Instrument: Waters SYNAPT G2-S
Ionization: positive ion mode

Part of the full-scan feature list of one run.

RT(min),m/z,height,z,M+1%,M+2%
10.10,412.105,3.7e2,-,-,-
10.11,455.107,7.6e2,-,-,-
10.11,257.193,4.5e2,-,-,-
10.11,178.055,4.2e2,-,-,-
10.12,337.087,7.8e2,-,-,-
10.12,262.057,5.8e2,-,-,-
10.12,947.261,4.7e2,-,-,-
10.12,610.170,7.9e2,1,56,-
10.12,427.064,4.8e2,-,-,-
10.12,427.301,4.1e2,-,-,-
10.12,445.080,4.0e2,-,-,-
10.13,447.123,4.1e2,-,-,-
10.13,163.039,4.3e2,-,-,-
10.13,458.457,4.0e2,-,-,-
10.13,297.141,8.4e2,-,-,-
10.13,337.091,6.2e2,-,-,-
10.13,907.236,4.8e2,-,-,-
10.13,217.046,4.5e2,-,-,-
10.13,524.330,4.4e2,-,-,-
10.13,295.125,3.8e2,-,-,-
10.14,336.997,4.0e2,-,-,-
10.17,334.332,4.9e2,-,-,-
10.18,760.197,6.6e2,-,-,-
10.18,906.245,4.8e2,-,-,-
10.18,908.237,4.9e2,-,-,-
10.18,265.047,4.3e2,-,-,-
10.18,873.250,4.1e2,-,-,-
10.19,253.026,4.3e2,-,-,-
10.19,300.234,4.3e2,-,-,-
10.20,760.203,8.8e2,-,-,-
10.20,948.264,3.9e2,-,-,-
10.21,874.246,5.7e2,-,-,-
10.21,834.218,5.0e2,-,-,-
10.23,124.022,5.7e2,-,-,-
10.25,685.193,4.5e2,-,-,-
10.25,147.157,3.9e2,-,-,-
10.27,348.986,7.2e2,1,28,-
10.27,233.240,4.5e2,-,-,-
10.28,176.070,5.2e2,-,-,-
10.28,102.967,5.0e2,-,-,-
10.29,410.058,5.0e2,-,-,-
10.29,832.219,8.0e2,-,-,-
10.29,190.199,4.6e2,-,-,-
10.29,240.980,3.7e2,-,-,-
10.30,875.249,4.1e2,-,-,-
10.30,276.282,3.8e2,-,-,-
10.30,908.243,4.1e2,-,-,-
10.30,337.095,3.8e2,-,-,-
10.30,610.169,7.2e2,-,-,-
10.30,104.999,5.5e2,-,-,-
10.30,219.082,4.6e2,-,-,-
10.30,441.085,3.9e2,-,-,-
10.31,906.233,4.9e2,-,-,-
10.31,761.205,4.3e2,-,-,-
10.32,873.254,4.3e2,-,-,-
10.32,252.022,6.2e2,-,-,-
10.32,313.032,5.0e2,-,-,-
10.32,279.130,7.0e2,-,-,-
10.32,265.045,4.8e2,-,-,-
10.32,832.228,4.7e2,-,-,-
10.32,322.172,4.6e2,-,-,-
10.33,232.046,4.2e2,-,-,-
10.33,178.056,4.0e2,-,-,-
10.33,367.229,6.9e2,-,-,-
10.33,217.046,4.4e2,-,-,-
10.33,194.973,4.0e2,-,-,-
10.34,685.192,5.9e2,-,-,-
10.34,429.111,4.4e2,-,-,-
10.35,686.189,6.5e2,-,-,-
10.35,348.990,6.3e2,-,-,-
10.35,337.086,6.1e2,-,-,-
10.35,81.068,5.8e2,-,-,-
10.35,232.048,4.1e2,-,-,-
10.36,469.076,3.8e2,-,-,-
10.36,255.132,8.0e2,-,-,-
10.37,252.020,4.3e2,-,-,-
10.37,262.059,4.3e2,-,-,-
10.37,834.209,3.9e2,-,-,-
10.39,451.065,7.3e2,-,-,-
10.39,409.006,6.2e2,-,-,-
10.39,429.065,5.9e2,-,-,-
10.39,101.004,4.1e2,-,-,-
10.39,130.131,3.8e2,-,-,-
10.39,947.264,3.7e2,-,-,-
10.42,561.053,5.2e2,-,-,-
10.44,240.982,4.7e2,-,-,-
10.45,252.023,6.5e2,-,-,-
10.45,610.176,4.7e2,-,-,-
10.46,343.276,4.5e2,-,-,-
10.46,423.072,4.5e2,-,-,-
10.46,833.214,4.2e2,-,-,-
10.46,233.241,3.9e2,-,-,-
10.46,257.957,5.4e2,-,-,-
10.46,374.930,4.8e2,-,-,-
10.46,275.018,3.7e2,-,-,-
10.47,687.184,4.4e2,-,-,-
10.47,262.059,4.1e2,-,-,-
10.47,348.986,8.9e2,-,-,-
10.47,255.030,4.0e2,-,-,-
10.47,354.162,8.5e2,-,-,-
10.47,561.057,6.4e2,1,24,-
10.48,441.081,6.8e2,-,-,-
10.48,427.292,3.8e2,-,-,-
10.49,214.949,5.7e2,-,-,-
10.49,233.010,8.3e2,-,-,-
10.49,686.187,6.6e2,-,-,-
10.49,561.052,5.9e2,1,26,-
10.49,99.977,4.1e2,-,-,-
10.49,832.218,5.9e2,-,-,-
10.49,409.007,5.9e2,-,-,-
10.49,276.281,4.8e2,-,-,-
10.50,409.001,5.5e2,-,-,-
10.50,215.000,3.7e2,-,-,-
10.51,834.219,6.8e2,-,-,-
10.51,411.099,5.7e2,-,-,-
10.51,337.094,4.0e2,-,-,-
10.51,334.333,4.1e2,-,-,-
10.51,240.263,3.8e2,-,-,-
10.52,87.090,4.5e2,-,-,-
10.53,158.009,7.8e2,-,-,-
10.53,361.359,7.4e2,-,-,-
10.53,257.192,4.0e2,-,-,-
10.53,275.021,3.7e2,-,-,-
10.53,284.326,3.7e2,-,-,-
10.53,238.018,3.7e2,-,-,-
10.54,81.069,4.0e2,-,-,-
10.54,470.336,6.1e2,-,-,-
10.55,250.072,6.1e2,-,-,-
10.55,410.058,6.1e2,-,-,-
10.55,313.032,4.4e2,-,-,-
10.55,262.057,4.8e2,-,-,-
10.55,364.796,3.9e2,-,-,-
10.55,685.189,7.0e2,-,-,-
10.55,361.083,5.9e2,-,-,-
10.55,834.225,5.3e2,-,-,-
10.55,348.992,5.1e2,-,-,-
10.55,278.713,4.7e2,-,-,-
10.55,136.008,4.4e2,-,-,-
10.55,907.231,4.2e2,-,-,-
10.55,293.030,3.7e2,-,-,-
10.56,295.126,4.6e2,-,-,-
10.56,832.222,7.3e2,-,-,-
10.56,429.064,5.8e2,-,-,-
10.56,300.235,4.3e2,2,55,-
10.59,908.241,4.3e2,-,-,-
10.64,257.192,4.6e2,-,-,-
10.65,686.190,4.7e2,-,-,-
10.65,361.086,8.2e2,-,-,-
10.66,300.233,5.6e2,2,20,-
10.66,337.089,5.1e2,-,-,-
10.67,124.022,4.3e2,-,-,-
10.70,124.023,4.8e2,-,-,-
10.70,136.009,4.3e2,-,-,-
10.71,321.754,5.0e2,-,-,-
10.71,409.059,6.5e2,-,-,-
10.72,833.214,5.1e2,-,-,-
10.72,334.331,6.0e2,-,-,-
10.73,62.989,4.6e2,-,-,-
10.73,514.524,5.8e2,-,-,-
10.73,161.049,5.1e2,-,-,-
10.73,908.232,4.0e2,-,-,-
10.74,458.462,6.0e2,-,-,-
10.74,124.023,5.6e2,-,-,-
10.74,101.004,4.4e2,-,-,-
10.76,907.244,5.2e2,-,-,-
10.76,237.059,4.3e2,-,-,-
10.76,252.022,3.7e2,-,-,-
10.77,685.187,7.1e2,-,-,-
10.77,427.297,6.4e2,1,25,-
10.77,906.236,5.5e2,1,75,-
10.77,240.264,4.2e2,-,-,-
10.78,321.756,6.1e2,-,-,-
10.78,343.275,4.8e2,-,-,-
10.78,257.193,6.0e2,-,-,-
10.79,686.190,4.0e2,-,-,-
10.79,163.039,3.8e2,-,-,-
10.79,386.316,4.1e2,-,-,-
10.80,278.714,5.6e2,-,-,-
10.80,219.009,4.5e2,-,-,-
10.80,257.190,4.4e2,-,-,-
10.81,458.465,3.7e2,-,-,-
10.82,833.222,6.1e2,-,-,-
10.82,906.246,4.0e2,-,-,-
10.82,362.362,3.7e2,-,-,-
10.82,760.202,7.3e2,1,65,-
10.82,470.337,5.3e2,-,-,-
10.85,364.280,3.8e2,-,-,-
10.85,486.495,4.4e2,-,-,-
10.85,833.233,3.9e2,-,-,-
10.86,760.211,6.4e2,-,-,-
10.86,365.297,4.0e2,-,-,-
10.86,228.097,3.9e2,-,-,-
10.88,458.462,5.5e2,-,-,-
10.90,384.255,7.3e2,-,-,-
10.90,237.053,8.6e2,-,-,-
10.91,427.296,7.7e2,1,37,-
10.91,265.042,4.3e2,-,-,-
10.91,238.107,3.8e2,-,-,-
10.93,343.275,6.2e2,-,-,-
10.93,263.099,6.1e2,-,-,-
